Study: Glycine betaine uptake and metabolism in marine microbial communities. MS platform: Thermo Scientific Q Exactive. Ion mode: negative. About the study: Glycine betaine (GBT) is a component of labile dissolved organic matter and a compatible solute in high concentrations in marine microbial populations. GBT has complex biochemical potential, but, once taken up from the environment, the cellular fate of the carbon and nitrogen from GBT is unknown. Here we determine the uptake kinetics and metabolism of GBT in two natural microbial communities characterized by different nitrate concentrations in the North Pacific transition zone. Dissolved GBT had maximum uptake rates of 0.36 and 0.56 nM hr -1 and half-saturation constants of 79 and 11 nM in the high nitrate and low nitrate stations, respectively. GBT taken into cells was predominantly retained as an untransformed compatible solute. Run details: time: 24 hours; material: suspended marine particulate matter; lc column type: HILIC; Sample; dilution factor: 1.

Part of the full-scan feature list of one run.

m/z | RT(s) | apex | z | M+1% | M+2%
61.0268 | 1017 | 2.9e5 | - | - | -
88.0028 | 1017 | 1.7e5 | - | - | -
120.0556 | 1018 | 6.3e5 | - | - | -
159.0667 | 1018 | 6.2e5 | - | - | -
118.0399 | 1018 | 5.7e5 | - | - | -
190.0728 | 1018 | 2.4e5 | - | - | -
100.0029 | 1018 | 1.4e5 | - | - | -
272.9241 | 1018 | 1.4e5 | - | - | -
135.0665 | 1018 | 1.1e5 | - | - | -
60.8695 | 1019 | 6.3e5 | - | - | -
119.0239 | 1019 | 2.2e5 | - | - | -
210.0781 | 1019 | 1.8e5 | - | - | -
61.0091 | 1019 | 1.6e5 | - | - | -
101.0232 | 1019 | 1.5e5 | - | - | -
248.9222 | 1019 | 1.1e5 | - | - | -
188.0570 | 1021 | 1.6e5 | - | - | -
183.0669 | 1021 | 1.6e5 | - | - | -
146.0238 | 1021 | 9.4e4 | - | - | -
60.9570 | 1022 | 2.7e5 | - | - | -
238.9484 | 1022 | 2.4e5 | - | - | -
157.0114 | 1022 | 1.1e5 | - | - | -
134.9807 | 1022 | 1.0e5 | - | - | -
146.0349 | 1023 | 1.7e5 | - | - | -
138.0186 | 1023 | 1.4e5 | - | - | -
174.0666 | 1023 | 1.4e5 | - | - | -
112.9980 | 1024 | 1.3e5 | - | - | -
115.0389 | 1025 | 2.0e5 | - | - | -
162.9590 | 1025 | 9.1e4 | - | - | -
61.0044 | 1026 | 2.9e5 | - | - | -
60.9733 | 1026 | 1.6e5 | - | - | -
214.9332 | 1026 | 1.5e5 | - | - | -
256.9110 | 1026 | 1.8e5 | - | - | -
144.0557 | 1028 | 2.2e5 | - | - | -
72.9919 | 1028 | 1.4e5 | - | - | -
61.0269 | 1029 | 2.9e5 | - | - | -
94.9919 | 1029 | 1.4e5 | - | - | -
101.0344 | 1029 | 1.4e5 | - | - | -
136.9391 | 1030 | 1.0e5 | - | - | -
190.0729 | 1031 | 1.7e5 | - | - | -
266.9089 | 1031 | 1.6e5 | - | - | -
